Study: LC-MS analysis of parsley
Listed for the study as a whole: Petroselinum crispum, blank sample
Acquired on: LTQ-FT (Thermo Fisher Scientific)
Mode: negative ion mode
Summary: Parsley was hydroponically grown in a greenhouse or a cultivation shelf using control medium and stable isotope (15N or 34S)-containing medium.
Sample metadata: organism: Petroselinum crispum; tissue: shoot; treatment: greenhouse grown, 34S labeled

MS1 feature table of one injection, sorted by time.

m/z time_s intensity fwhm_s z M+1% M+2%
1222.4558 676 4.1e4 22 1 26 33
972.5699 676 3.9e4 27 - - -
952.5987 676 3.9e4 22 - - -
842.6304 676 3.8e4 18 - - -
581.5894 676 3.5e4 32 - - -
954.5973 676 3.5e4 16 - - -
884.7074 676 3.5e4 11 - - -
676.7063 676 3.4e4 20 - - -
526.2044 676 3.3e4 16 - - -
1056.5335 676 3.3e4 16 - - -
594.8680 676 3.3e4 13 - - -
800.7463 676 3.0e4 13 - - -
364.8699 676 2.9e4 25 - - -
1036.5597 676 2.7e4 22 - - -
1012.5519 676 2.7e4 11 - - -
1052.6305 676 2.6e4 9 - - -
968.6693 676 2.5e4 11 - - -
786.6733 676 2.4e4 25 - - -
633.7262 676 2.3e4 20 - - -
613.9025 676 2.3e4 15 - - -
480.4486 676 2.3e4 7 - - -
793.6617 676 2.1e4 18 - - -
960.5815 676 1.9e4 13 - - -
794.6619 676 1.9e4 11 - - -
970.6661 676 1.9e4 11 - - -
802.7440 676 1.8e4 9 - - -
792.6630 676 1.8e4 18 - - -
632.8239 676 1.7e4 13 - - -
1003.5657 676 1.7e4 11 - - -
1179.4776 676 1.7e4 16 1 87 -
666.7212 676 1.7e4 13 - - -
534.7907 676 1.7e4 16 - - -
700.7148 678 6.8e4 22 - - -
1136.4958 678 6.1e4 25 1 35 -
804.6457 678 5.1e4 27 - - -
675.7079 678 4.5e4 25 - - -
758.6686 678 4.5e4 22 - - -
888.6071 678 4.4e4 27 - - -
1220.4582 678 2.9e4 25 1 60 -
448.8315 678 2.8e4 32 - - -
